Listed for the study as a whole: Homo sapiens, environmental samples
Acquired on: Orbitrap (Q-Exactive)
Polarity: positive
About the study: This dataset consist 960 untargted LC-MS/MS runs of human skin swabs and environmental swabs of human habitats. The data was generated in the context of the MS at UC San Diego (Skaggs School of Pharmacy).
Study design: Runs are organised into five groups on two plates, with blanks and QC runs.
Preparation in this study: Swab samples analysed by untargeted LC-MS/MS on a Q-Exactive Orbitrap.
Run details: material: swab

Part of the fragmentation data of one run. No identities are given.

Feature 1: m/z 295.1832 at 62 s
**main peaks** 105.0351, 120.0622, 130.1229, 164.0955, 166.0675, 183.0993, 295.1817
**other peaks** 85.0297, 86.0979, 95.0867, 99.0449, 121.0669, 122.0795, 136.0748, 164.0477, 167.0733, 181.0851, 184.1051, 257.0371, 277.1768, 279.1241, 285.0335

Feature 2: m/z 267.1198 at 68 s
**main peaks** 81.0713, 93.0712, 95.0503, 99.0457, 99.0817, 109.0662, 114.0926, 120.0822, 123.0822, 125.0606, 127.0766, 132.1037, 135.0818, 136.0633, 166.0885, 167.0718, 191.1102, 207.0991, 209.0815, 209.1187, 231.1411, 245.0140

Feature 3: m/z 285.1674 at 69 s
**main peaks** 182.1542, 285.1666
**other peaks** 87.0452, 89.0605, 99.0455, 105.0350, 109.0659, 112.0882, 125.0612, 130.0996, 133.0873, 158.0948, 165.0545, 184.1724, 228.1628, 239.1486, 240.1535, 240.2358, 241.0780, 267.1258, 267.1610, 270.1853

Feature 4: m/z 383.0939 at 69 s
**main peaks** 140.0701, 185.0421, 221.0812, 225.1103, 305.1617, 383.0993
**other peaks** 82.9824, 181.0858, 183.1155, 213.0220, 220.0732, 221.0449, 232.1109, 249.0638

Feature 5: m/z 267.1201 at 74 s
**main peaks** 81.0711, 93.0713, 95.0504, 95.0872, 99.0457, 107.0867, 109.0664, 123.0822, 132.1030, 133.1024, 161.1339, 162.0935, 167.0725, 191.0738, 207.1031, 209.0786, 244.8888, 245.0146, 249.0778, 249.1143, 249.1516, 251.1299

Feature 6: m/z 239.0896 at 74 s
**main peaks** 81.0715, 89.0613, 95.0509, 95.0873, 99.0458, 105.0353, 109.0655, 123.0824, 133.0881, 135.0826, 137.0255, 163.0780, 175.0781, 179.0704, 181.0889, 193.0896, 194.9440, 195.1259, 217.9633, 221.0841, 223.0957, 239.0935

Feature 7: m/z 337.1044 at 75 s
**main peaks** 181.0835, 184.1699
**other peaks** 83.0504, 89.0301, 95.0870, 107.0869, 120.0824, 123.0130, 123.0455, 139.0399, 140.0702, 158.1172, 169.0572

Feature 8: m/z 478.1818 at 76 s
**main peaks** 159.0765, 176.1031, 303.0914
**other peaks** 78.9462, 113.0727, 115.0876, 123.0459, 127.0404, 139.0399, 151.0410, 151.0774, 160.0820, 177.1089, 304.0937, 335.7474, 340.2760, 374.3753

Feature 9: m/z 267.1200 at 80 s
**main peaks** 81.0710, 97.0658, 99.0454, 109.0666, 123.0818, 125.0608, 136.0630, 167.1082, 189.1293, 207.1032, 209.0613, 209.0818, 244.8884, 245.0108, 249.1151, 249.1527, 251.0925, 251.1295
**other peaks** 95.0502, 107.0866, 231.1389, 263.0253

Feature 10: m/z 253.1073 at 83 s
**main peaks** 193.0836, 194.0872, 253.1089
**other peaks** 81.0712, 93.0710, 95.0508, 95.0869, 99.0455, 109.0664, 123.0453, 123.0815, 125.0615, 135.0822, 139.0409, 149.0978, 151.0390, 151.0763, 156.0788, 191.1091, 213.9246, 223.0979, 235.0986

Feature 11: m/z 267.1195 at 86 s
**main peaks** 95.0505, 95.0869, 99.0456, 109.0664, 121.0657, 123.0821, 125.0610, 149.0979, 151.0764, 207.0994, 209.0791, 209.1197, 245.0103, 246.0180, 249.1514, 251.0963, 251.1304
**other peaks** 81.0710, 107.0865, 191.0711, 249.1181, 263.0250

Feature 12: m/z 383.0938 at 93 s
**main peaks** 140.0683, 183.1145, 215.0340, 220.0744, 221.0816, 233.0458, 234.1281, 252.1340
**other peaks** 95.0507, 123.1180, 137.0212, 139.0405, 171.1031, 181.0518, 184.0759, 185.0441, 257.0725, 275.7027, 282.0763, 288.8616

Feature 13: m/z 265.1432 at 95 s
**main peaks** 95.0507, 105.0703, 109.0664, 111.0444, 119.0859, 121.0650, 131.0856, 135.0806, 147.0805, 159.0805, 159.1168, 161.0961, 165.0911, 173.0959, 175.0754, 175.1117, 187.1117, 201.1274, 203.1066, 217.1222, 229.1222, 247.1328

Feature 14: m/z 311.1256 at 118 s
**main peaks** 211.0753, 212.0787, 225.0909, 253.0858
**other peaks** 95.0496, 99.0444, 151.0389, 183.0805, 199.0752, 226.0946, 233.0965, 235.0755, 237.0910, 249.0905, 251.1071, 254.0887, 257.0956, 265.1213, 267.1228, 269.1169, 275.1066, 293.1218

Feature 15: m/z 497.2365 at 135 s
**main peaks** 137.0599, 271.0965, 497.2355
**other peaks** 85.0297, 89.0612, 95.0500, 104.1083, 123.0457, 140.0697, 153.0562, 163.0772, 167.0726, 181.0506, 183.0836, 184.0757, 185.0809, 195.1014, 211.0784, 253.1449, 267.1614, 273.1158, 367.1108

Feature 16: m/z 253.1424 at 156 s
**main peaks** 81.0706, 95.0496, 95.0861, 107.0860, 109.0652, 121.0651, 127.0756, 135.0806, 175.1117, 189.1273, 209.1171, 217.1223, 235.1365, 253.1410
**other peaks** 93.0704, 97.0653, 99.0446, 111.0807, 123.0807, 125.0600, 177.0912, 207.0994

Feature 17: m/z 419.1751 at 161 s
**main peaks** 167.0703, 173.0597, 205.0858, 217.0858, 247.0965, 315.0860, 316.0896, 330.1096, 331.1133, 351.1224, 383.1500
**other peaks** 107.0495, 145.0647, 159.0804, 168.0736, 187.0753, 195.0288, 245.0443, 263.0546, 269.0803, 291.1006, 343.1173

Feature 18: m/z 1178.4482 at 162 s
**main peaks** 167.0703, 173.0598, 190.0624, 205.0860, 206.0893, 217.0859, 235.0964, 265.1070, 273.0755, 401.1602
**other peaks** 85.0290, 145.0648, 180.0868, 203.0702, 218.0895, 219.1014, 247.0963, 266.1101, 330.1096, 331.1161, 351.1223, 383.1501

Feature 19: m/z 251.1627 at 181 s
**main peaks** 81.0705, 85.0654, 93.0704, 95.0507, 95.0860, 99.0445, 105.0703, 107.0859, 109.0651, 119.0872, 121.0652, 123.0806, 133.1013, 135.0805, 145.1031, 147.1169, 175.1119, 217.1224, 229.0747, 233.1536, 235.1328, 251.1660

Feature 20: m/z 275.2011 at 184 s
**main peaks** 81.0713, 93.0704, 95.0860, 97.0653, 99.0445, 105.0703, 107.0860, 109.0652, 109.1018, 119.0858, 121.1015, 123.0807, 125.0962, 133.1030, 135.0806, 145.1012, 147.1169, 149.0961, 157.1012, 159.1169, 189.1302, 275.2050

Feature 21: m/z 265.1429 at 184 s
**main peaks** 81.0705, 93.0713, 95.0496, 95.0860, 99.0445, 107.0859, 109.0664, 119.0858, 121.0650, 121.1013, 123.0806, 135.0806, 145.1012, 149.0961, 191.1064, 205.1224, 209.1204, 231.1379, 247.1374, 249.1160, 249.1522, 265.1415

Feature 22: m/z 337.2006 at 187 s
**main peaks** 337.1979
**other peaks** 81.0713, 93.0704, 95.0497, 95.0860, 97.0663, 99.0445, 107.0860, 109.0664, 111.0821, 119.0859, 121.1015, 123.0807, 125.0962, 135.0806, 137.0964, 151.0755, 153.0910, 163.1119, 165.0934, 319.1946, 321.1748

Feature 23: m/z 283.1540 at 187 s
**main peaks** 93.0704, 95.0507, 95.0860, 97.0653, 99.0445, 101.0601, 107.0496, 107.0859, 109.0651, 109.1015, 123.0808, 137.0961, 145.1032, 163.1117, 165.0911, 183.1017, 205.1223, 223.1328, 247.1369, 253.0898, 265.1432, 283.1572

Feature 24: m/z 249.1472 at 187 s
**main peaks** 85.0654, 93.0704, 95.0496, 95.0860, 99.0445, 105.0703, 107.0859, 109.0652, 119.0858, 123.0807, 131.0857, 133.1014, 135.0805, 145.1012, 163.1116, 175.1143, 189.1303, 191.1093, 231.1378, 249.1505
**other peaks** 81.0713, 147.1170

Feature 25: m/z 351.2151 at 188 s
**main peaks** 81.0705, 93.0704, 95.0507, 95.0861, 97.0654, 99.0445, 107.0859, 109.0652, 111.0808, 121.1014, 123.0808, 125.0963, 135.0807, 149.0963, 153.0931, 163.1118, 165.0909, 235.0943, 251.1248, 293.1772, 333.2107, 335.1893

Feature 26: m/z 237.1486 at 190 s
**main peaks** 81.0705, 93.0714, 95.0497, 95.0870, 99.0445, 99.0809, 107.0860, 109.0652, 119.0872, 123.0806, 133.1030, 135.0804, 139.0754, 141.0929, 149.0961, 151.0754, 153.0911, 159.1169, 193.0838, 219.1026, 219.1378, 237.1512

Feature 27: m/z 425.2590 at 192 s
**main peaks** 81.0705, 85.0655, 93.0704, 95.0496, 95.0861, 99.0445, 107.0859, 109.0652, 111.0807, 119.0857, 123.0435, 123.0807, 125.0963, 135.0808, 141.0909, 149.0960, 153.0912, 165.0909, 251.1250, 425.2555
**other peaks** 283.1507, 351.2141

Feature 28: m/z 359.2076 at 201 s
**main peaks** 79.0549, 81.0704, 83.0861, 93.0704, 95.0870, 97.0653, 97.1017, 99.0445, 107.0859, 109.0651, 111.0821, 123.0822, 125.0600, 125.0979, 143.0703, 155.1089, 167.0704, 181.0495, 209.1207, 245.1426, 279.1952, 295.1902

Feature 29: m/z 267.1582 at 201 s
**main peaks** 81.0705, 85.0654, 93.0704, 95.0860, 97.0653, 99.0445, 107.0860, 109.0664, 111.0807, 121.1014, 123.0806, 125.0600, 125.0963, 135.0806, 149.0962, 167.1067, 189.1302, 191.1066, 209.1170, 231.1376, 249.1483, 267.1570

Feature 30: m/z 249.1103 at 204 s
**main peaks** 249.1140
**other peaks** 81.0705, 85.0654, 93.0703, 95.0860, 99.0444, 105.0703, 107.0495, 107.0859, 119.0872, 121.0651, 123.0807, 131.0857, 135.0805, 145.1012, 149.0963, 159.0804, 163.1118, 173.0959, 189.1271, 191.1093, 233.1574

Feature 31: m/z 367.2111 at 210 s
**main peaks** 99.0444, 367.2088
**other peaks** 81.0705, 93.0704, 95.0496, 95.0860, 97.0652, 107.0858, 109.0651, 111.0807, 119.0857, 123.0806, 125.0964, 135.0805, 137.0963, 149.0963, 153.0910, 165.0907, 167.1067, 183.1017, 209.1201, 349.1996

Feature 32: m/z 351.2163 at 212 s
**main peaks** 183.1017, 293.1743, 333.2052, 351.2142
**other peaks** 93.0704, 95.0860, 99.0445, 107.0859, 109.0651, 109.1016, 111.0808, 121.1014, 123.0806, 125.0599, 125.0978, 149.0962, 165.0932, 167.1067, 195.1015, 209.1169, 251.1250, 315.2006

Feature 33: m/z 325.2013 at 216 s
**main peaks** 81.0713, 93.0704, 95.0860, 97.0653, 99.0445, 99.0809, 107.0859, 109.0652, 109.1016, 119.0873, 121.0650, 121.1030, 123.0807, 125.0963, 133.1012, 135.0805, 137.0598, 137.0979, 163.1117, 251.2006, 291.2005, 325.2046

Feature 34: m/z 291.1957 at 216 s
**main peaks** 81.0713, 93.0704, 95.0860, 99.0445, 99.0810, 105.0703, 107.0859, 109.0652, 109.1017, 119.0858, 123.0807, 125.0963, 127.1119, 133.1013, 135.0806, 145.1012, 147.1168, 149.0961, 163.1118, 171.1194, 273.1897, 275.2050

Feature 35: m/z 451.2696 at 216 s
**main peaks** 335.1826, 393.2246, 451.2679
**other peaks** 99.0431, 107.0844, 109.0636, 125.0962, 137.0598, 151.0739, 165.0898, 173.1157, 183.1019, 225.1098, 251.1252, 309.1669, 336.1862, 349.1978, 375.2145, 377.1930, 394.2283, 433.2577, 434.2599

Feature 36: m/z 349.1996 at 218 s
**main peaks** 349.1985
**other peaks** 93.0704, 95.0859, 99.0445, 101.0602, 107.0859, 109.0651, 121.1014, 123.0806, 125.0978, 133.0626, 135.0806, 147.1169, 149.0962, 165.0932, 167.1067, 175.0756, 183.1017, 190.0962, 209.1170, 293.1748, 333.2053

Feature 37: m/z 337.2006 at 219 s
**main peaks** 337.1985
**other peaks** 81.0705, 93.0705, 95.0496, 95.0860, 99.0455, 107.0860, 109.0663, 109.1017, 119.0857, 123.0806, 125.0964, 126.0527, 133.1011, 135.0804, 149.0961, 153.0910, 212.2007, 234.1826, 279.2404, 307.0964, 319.1945

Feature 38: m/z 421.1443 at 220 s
**main peaks** 421.1458
**other peaks** 81.0705, 93.0705, 95.0496, 95.0860, 97.0662, 99.0445, 107.0871, 109.0663, 109.1016, 111.0821, 119.0872, 123.0438, 123.0807, 125.0963, 127.0756, 135.0823, 137.0599, 149.0980, 153.0931, 167.0701, 229.1471

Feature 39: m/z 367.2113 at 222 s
**main peaks** 81.0713, 93.0703, 95.0506, 95.0861, 97.0653, 99.0445, 107.0859, 109.0664, 111.0807, 123.0807, 125.0599, 125.0963, 135.0805, 149.0963, 167.1068, 349.2055, 367.2151
**other peaks** 85.0662, 101.0613, 133.1014, 161.0961, 165.0912

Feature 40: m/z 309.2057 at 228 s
**main peaks** 81.0705, 85.0654, 93.0704, 95.0860, 99.0445, 99.0809, 107.0859, 109.0651, 109.1014, 121.1014, 123.0806, 125.0963, 127.1119, 133.1013, 149.0962, 151.1118, 163.1117, 167.0703, 205.1225, 273.1844, 291.2004, 309.2094

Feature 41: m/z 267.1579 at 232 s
**main peaks** 81.0705, 85.0654, 93.0703, 95.0861, 99.0444, 107.0860, 109.0664, 111.0807, 121.1014, 123.0805, 125.0962, 133.1013, 209.1171, 249.1485, 267.1566
**other peaks** 97.0652, 109.1015, 119.0874, 149.0960, 167.1066, 231.1378, 233.1535

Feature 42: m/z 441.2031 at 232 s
**main peaks** 81.0705, 83.0506, 93.0704, 95.0497, 95.0860, 99.0445, 105.0703, 107.0859, 109.0664, 109.1016, 111.0807, 119.0872, 121.1016, 123.0808, 125.0963, 133.1014, 135.0805, 149.0961, 153.0910, 163.1117, 167.1065, 291.1236

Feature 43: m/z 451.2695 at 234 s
**main peaks** 451.2685
**other peaks** 93.0704, 95.0506, 95.0862, 99.0445, 107.0861, 109.0651, 109.1016, 123.0808, 125.0964, 137.0599, 165.0908, 183.1015, 193.1208, 249.1463, 251.1256, 309.1673, 335.1830, 351.2209, 393.2235, 419.2413, 433.2591

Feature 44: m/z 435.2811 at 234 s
**main peaks** 435.2785
**other peaks** 81.0705, 93.0704, 95.0862, 99.0445, 107.0859, 109.0652, 109.1017, 111.0808, 121.0651, 123.0808, 125.0962, 133.1012, 149.0597, 153.0913, 167.0703, 177.0551, 181.0857, 209.0806, 293.1357, 377.2305, 417.2702

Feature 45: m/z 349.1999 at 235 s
**main peaks** 81.0713, 93.0704, 95.0861, 99.0446, 107.0860, 109.0652, 109.1017, 123.0807, 125.0963, 135.0806, 145.0862, 149.0963, 165.0912, 333.2110, 349.2047
**other peaks** 85.0663, 95.0507, 105.0703, 133.1014, 137.0964, 173.1196, 315.1899

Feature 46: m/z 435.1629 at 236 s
**main peaks** 435.1640
**other peaks** 93.0704, 95.0497, 95.0860, 99.0445, 107.0859, 109.0652, 121.0666, 123.0807, 125.0963, 149.0597, 149.0962, 153.0912, 165.0934, 167.0703, 167.1065, 177.0547, 209.0808, 293.1411, 377.1544, 377.2327, 417.2716

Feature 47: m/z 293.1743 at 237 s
**main peaks** 81.0705, 91.0548, 93.0704, 95.0860, 99.0445, 99.0809, 105.0703, 107.0859, 109.0651, 117.0715, 119.0858, 121.1029, 123.0807, 125.0598, 133.1013, 140.0376, 147.1169, 149.0982, 233.1326, 275.1682, 275.2052, 293.1775

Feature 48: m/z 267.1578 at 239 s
**main peaks** 81.0704, 85.0654, 93.0704, 95.0495, 95.0860, 97.0653, 99.0445, 99.0810, 107.0859, 109.0651, 109.1016, 111.0444, 111.0809, 119.0858, 121.1015, 123.0807, 149.0965, 191.1069, 209.1171, 231.1380, 249.1484, 267.1569

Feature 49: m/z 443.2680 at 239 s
**main peaks** 81.0705, 83.0497, 85.0654, 93.0704, 95.0497, 95.0860, 97.0652, 99.0445, 107.0859, 109.0652, 109.1016, 111.0808, 119.0859, 121.1014, 123.0807, 125.0963, 127.0755, 133.1013, 143.1066, 149.0960, 153.0908, 165.0910

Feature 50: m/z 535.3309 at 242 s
**main peaks** 535.3287
**other peaks** 81.0705, 93.0706, 95.0495, 95.0860, 99.0443, 107.0859, 109.0651, 123.0807, 125.0963, 137.0597, 149.0963, 153.0911, 165.0906, 251.1257, 309.1668, 335.1823, 379.2099, 393.2258, 419.2440, 477.2842, 517.3191

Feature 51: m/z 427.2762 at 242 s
**main peaks** 81.0705, 83.0498, 93.0705, 95.0861, 97.0653, 99.0445, 101.0602, 107.0859, 109.0652, 109.1016, 119.0858, 121.1014, 123.0443, 123.0807, 123.1171, 125.0963, 127.1119, 143.0958, 155.1067, 202.1071, 233.1168, 385.1647

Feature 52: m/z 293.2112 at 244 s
**main peaks** 81.0705, 93.0704, 95.0496, 95.0860, 99.0445, 99.0809, 107.0859, 109.0652, 109.1014, 121.1014, 123.0806, 125.0600, 127.1119, 133.1013, 149.0962, 151.1118, 163.1117, 209.1171, 275.2046, 277.1842, 277.2203, 293.2154

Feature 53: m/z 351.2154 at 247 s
**main peaks** 351.2143
**other peaks** 81.0705, 85.0655, 93.0704, 95.0498, 95.0861, 99.0445, 107.0859, 109.0651, 109.1016, 111.0808, 119.0871, 121.1016, 123.0807, 125.0963, 133.1014, 135.0808, 137.0964, 149.0964, 163.1120, 167.1068, 333.2113

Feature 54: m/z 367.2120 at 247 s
**main peaks** 81.0704, 93.0705, 95.0496, 95.0860, 99.0446, 99.0809, 107.0859, 109.0651, 109.1016, 111.0807, 119.0859, 123.0807, 125.0963, 133.1013, 135.0806, 149.0963, 165.0912, 167.1068, 205.1255, 223.1323, 349.1996, 367.2087

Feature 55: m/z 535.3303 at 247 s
**main peaks** 535.3281
**other peaks** 81.0704, 93.0704, 95.0860, 99.0445, 107.0860, 109.0651, 111.0808, 123.0808, 125.0964, 137.0598, 149.0960, 184.0735, 227.1270, 251.1245, 309.1674, 335.1826, 379.2095, 393.2252, 419.2394, 477.2840, 517.3182

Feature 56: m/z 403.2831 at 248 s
**main peaks** 202.2165, 226.2164, 270.2426, 271.2459
**other peaks** 81.0704, 93.0704, 95.0497, 95.0861, 97.1017, 99.0445, 107.0858, 109.0651, 109.1015, 123.0805, 125.0963, 167.0701, 189.1120, 203.2201, 227.1274, 227.2198, 240.2319, 272.2481

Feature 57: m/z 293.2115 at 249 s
**main peaks** 81.0705, 93.0704, 95.0496, 95.0860, 99.0445, 99.0809, 105.0703, 107.0859, 109.0652, 109.1015, 119.0858, 121.1014, 123.0807, 125.0963, 127.1119, 133.1013, 147.1167, 149.0961, 151.1118, 165.1276, 275.2047, 293.2154

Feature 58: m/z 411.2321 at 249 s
**main peaks** 81.0706, 93.0705, 95.0496, 95.0861, 99.0446, 107.0859, 109.0652, 109.1016, 111.0808, 121.1015, 123.0808, 125.0963, 135.0806, 183.1016, 240.1593, 411.2353
**other peaks** 119.0859, 133.1015, 149.0961, 155.1067, 163.1117, 167.1068

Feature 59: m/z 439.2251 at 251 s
**main peaks** 81.0705, 83.0862, 93.0703, 95.0496, 95.0860, 99.0444, 107.0859, 109.0652, 109.1016, 111.0809, 119.0858, 121.1014, 123.0806, 125.0963, 131.0857, 135.0806, 145.1012, 149.0961, 163.1116, 165.0911, 213.1155, 227.1273

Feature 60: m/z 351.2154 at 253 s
**main peaks** 93.0704, 95.0860, 99.0445, 107.0858, 109.1015, 123.0806, 351.2143
**other peaks** 81.0705, 95.0496, 97.0652, 109.0652, 111.0809, 119.0858, 121.1013, 125.0961, 133.1014, 135.0804, 137.0959, 149.0960, 165.0908, 167.1087, 333.2109
